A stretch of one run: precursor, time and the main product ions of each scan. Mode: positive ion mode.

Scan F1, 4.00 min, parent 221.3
++++ [above 70% of base peak] at m/z 203.3.
+++ [30-70%] at m/z 221.3; 120.2.
++ [10-30%] at m/z 189.3; 221.4; 175.3; 146.2; 188.3; 221.3.
+ [below 10%] at m/z 180.3; 161.3; 160.3; 221.3; 161.3; 105.2; 221.3; 221.4.

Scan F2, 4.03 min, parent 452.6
++++ [above 70% of base peak] at m/z 452.6.
+++ [30-70%] at m/z 313.4; 435.6.
++ [10-30%] at m/z 173.5; 434.6; 393.6; 435.6; 452.7; 173.5; 436.6; 403.5; 375.5; 417.5.
+ [below 10%] at m/z 407.5; 99.1; 417.6; 165.2; 270.7.

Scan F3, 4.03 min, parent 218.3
++++ [above 70% of base peak] at m/z 144.2.
+++ [30-70%] at m/z 84.1; 116.2.
++ [10-30%] at m/z 98.2; 218.4; 158.2.
+ [below 10%] at m/z 176.3; 186.3; 56.1.

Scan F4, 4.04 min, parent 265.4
++++ [above 70% of base peak] at m/z 265.4; 247.4.
+++ [30-70%] at m/z 219.4.
++ [10-30%] at m/z 265.4; 72.2.
+ [below 10%] at m/z 177.3; 252.3; 233.3.

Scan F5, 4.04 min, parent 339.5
++++ [above 70% of base peak] at m/z 339.5.
+++ [30-70%] at m/z 307.4; 339.5.
++ [10-30%] at m/z 321.5; 275.4; 289.4.
+ [below 10%] at m/z 339.6; 147.2; 261.4; 247.4; 339.5; 231.3; 322.4; 229.3; 308.4; 234.3; 85.1.

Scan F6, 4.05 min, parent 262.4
++++ [above 70% of base peak] at m/z 262.4; 262.4.
++ [10-30%] at m/z 245.4; 262.4.
+ [below 10%] at m/z 173.5; 217.3; 101.2; 181.3; 167.2; 75.1; 230.3; 244.4; 202.3; 153.2; 227.3; 262.5; 262.2; 262.3.

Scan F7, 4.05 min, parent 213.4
++++ [above 70% of base peak] at m/z 213.4; 115.2.
+++ [30-70%] at m/z 85.0.
++ [10-30%] at m/z 153.2; 99.1; 107.2; 70.1; 153.2; 112.2; 173.5; 126.1.
+ [below 10%] at m/z 81.2; 181.2; 103.1; 79.1; 111.2; 172.3; 153.2.

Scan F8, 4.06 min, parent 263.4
++++ [above 70% of base peak] at m/z 263.4; 245.4.
++ [10-30%] at m/z 263.4; 217.3; 263.4.
+ [below 10%] at m/z 231.3; 202.3; 230.3; 245.3; 231.3; 246.4; 203.3.

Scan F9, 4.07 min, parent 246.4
++++ [above 70% of base peak] at m/z 246.4; 246.4.
+++ [30-70%] at m/z 228.3; 246.4; 185.3; 200.3.
++ [10-30%] at m/z 246.4; 202.3; 85.1.
+ [below 10%] at m/z 173.5; 86.2; 87.2; 172.2; 211.3; 187.3; 137.2; 213.3; 228.2.

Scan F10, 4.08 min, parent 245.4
++++ [above 70% of base peak] at m/z 245.4; 86.2.
++ [10-30%] at m/z 245.4; 228.3; 200.3; 185.3; 173.5; 69.1.
+ [below 10%] at m/z 245.4; 245.3; 111.2; 84.2; 125.2; 177.1; 245.4; 167.2; 181.3; 115.1.

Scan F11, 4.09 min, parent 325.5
++++ [above 70% of base peak] at m/z 136.2; 325.5.
+++ [30-70%] at m/z 153.3; 278.4; 325.5; 325.5.
++ [10-30%] at m/z 247.4; 307.4; 308.4; 307.5; 218.3; 250.4; 155.2; 124.2; 293.4; 308.5.
+ [below 10%] at m/z 93.1; 169.2.

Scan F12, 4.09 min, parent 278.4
++++ [above 70% of base peak] at m/z 278.4.
+++ [30-70%] at m/z 278.5.
++ [10-30%] at m/z 219.3.
+ [below 10%] at m/z 278.4; 278.5; 261.4; 218.3; 246.4; 160.3; 264.3; 201.2; 204.3; 260.4; 173.5; 247.4; 246.3; 200.3; 260.4.

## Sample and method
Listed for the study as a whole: Synechococcus, environmental samples
Mass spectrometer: Orbitrap ID-X
Study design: Interlaboratory comparison of LC-MS analysis of marine dissolved organic matter and algal extracts. Samples include algal extracts (A), a mixture (M), and dilutions/mixtures thereof, with blanks and QC mixes measured in triplicate in positive mode.
Method: Orbitrap ID-X, positive mode, MS2
Extract: PPL solid-phase extraction
Study: DOM Interlab-LCMS 2021 - lab13
MassIVE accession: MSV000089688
